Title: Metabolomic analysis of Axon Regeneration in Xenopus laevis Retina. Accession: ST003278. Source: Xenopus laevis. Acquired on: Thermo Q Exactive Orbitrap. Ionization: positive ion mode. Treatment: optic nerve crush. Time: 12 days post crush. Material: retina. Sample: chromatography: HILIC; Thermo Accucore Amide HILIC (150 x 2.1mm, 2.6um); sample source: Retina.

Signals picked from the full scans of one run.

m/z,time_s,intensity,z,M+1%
280.0962,4,7.1e5,-,-
87.0921,4,2.7e5,-,-
115.1230,4,1.2e5,-,-
160.1330,4,9.4e4,-,-
342.3359,4,7.4e4,-,-
553.3125,4,7.4e4,-,-
132.0031,4,7.3e4,-,-
74.0958,4,7.3e4,-,-
631.2998,4,7.1e4,-,-
75.1008,10,3.8e5,-,-
103.0951,10,2.7e5,-,-
90.9772,10,2.0e5,-,-
284.3233,10,1.3e5,-,-
89.1160,10,7.6e4,-,-
82.0530,12,3.0e5,-,-
90.0917,12,1.2e5,-,-
309.2265,12,7.3e4,-,-
132.1019,13,9.9e5,1,6
360.3617,13,9.9e5,1,28
125.1074,13,9.9e5,1,5
217.1044,13,9.5e5,1,8
87.1003,13,8.8e5,-,-
277.1137,13,8.8e5,1,17
167.1542,13,8.5e5,1,10
144.9820,13,8.1e5,-,-
282.3152,13,7.8e5,1,22
300.2012,13,7.8e5,1,11
118.1228,13,7.5e5,-,-
344.2273,13,7.4e5,1,16
233.2010,13,7.3e5,1,17
305.1565,13,7.1e5,1,11
331.2085,13,6.2e5,1,16
261.1305,13,6.2e5,1,10
240.1802,13,5.9e5,1,8
203.1752,13,5.9e5,1,10
69.0455,13,5.3e5,-,-
251.1850,13,5.1e5,1,16
337.1458,13,5.0e5,1,23
228.2683,13,5.0e5,1,16
155.1444,13,4.9e5,-,-
346.3098,13,4.4e5,1,26
610.3705,13,4.3e5,-,-
147.1208,13,4.3e5,-,-
139.1229,13,4.2e5,-,-
349.1827,13,4.2e5,1,15
130.1590,13,4.0e5,-,-
196.2058,13,4.0e5,1,13
118.0864,13,4.0e5,-,-
296.2427,13,3.9e5,1,13
102.1281,13,3.8e5,1,10
308.2426,13,3.7e5,1,13
488.3573,13,3.7e5,1,32
116.1072,13,3.6e5,-,-
195.1226,13,3.6e5,-,-
146.9802,13,3.6e5,-,-
182.1902,13,3.5e5,-,-
522.3183,13,3.5e5,-,-
328.2324,13,3.4e5,1,19
212.1490,13,3.4e5,-,-
313.1980,13,3.3e5,1,12
160.1331,13,3.2e5,-,-
119.1181,13,3.0e5,-,-
215.1252,13,2.9e5,-,-
127.1230,13,2.9e5,-,-
318.2787,13,2.9e5,1,22
393.2087,13,2.9e5,1,19
326.3776,13,2.8e5,1,28
371.0917,13,2.8e5,1,23
365.1567,13,2.7e5,-,-
114.1280,13,2.7e5,-,-
100.1125,13,2.6e5,-,-
301.0748,13,2.6e5,-,-
444.3311,13,2.5e5,1,31
664.4619,13,2.5e5,1,36
150.1276,13,2.4e5,-,-
478.2921,13,2.4e5,1,23
277.0774,13,2.3e5,-,-
342.3361,13,2.2e5,1,33
348.3255,13,2.2e5,1,22
409.1828,13,2.2e5,-,-
314.3047,13,2.2e5,1,19
387.0864,13,2.2e5,1,22
268.2113,13,2.1e5,-,-
270.2788,13,2.1e5,-,-
90.0919,13,2.1e5,-,-
493.3127,13,2.0e5,1,26
336.2739,13,2.0e5,1,18
350.1662,13,2.0e5,-,-
597.3390,13,1.9e5,1,33
313.3207,13,1.9e5,1,18
312.2891,13,1.8e5,-,-
495.0896,13,1.8e5,1,28
453.2089,13,1.8e5,-,-
242.2839,13,1.8e5,-,-
631.2999,13,1.8e5,-,-
437.2349,13,1.8e5,-,-
153.1385,13,1.8e5,-,-
321.1305,13,1.7e5,-,-
208.1177,13,1.7e5,-,-
322.1349,13,1.7e5,-,-
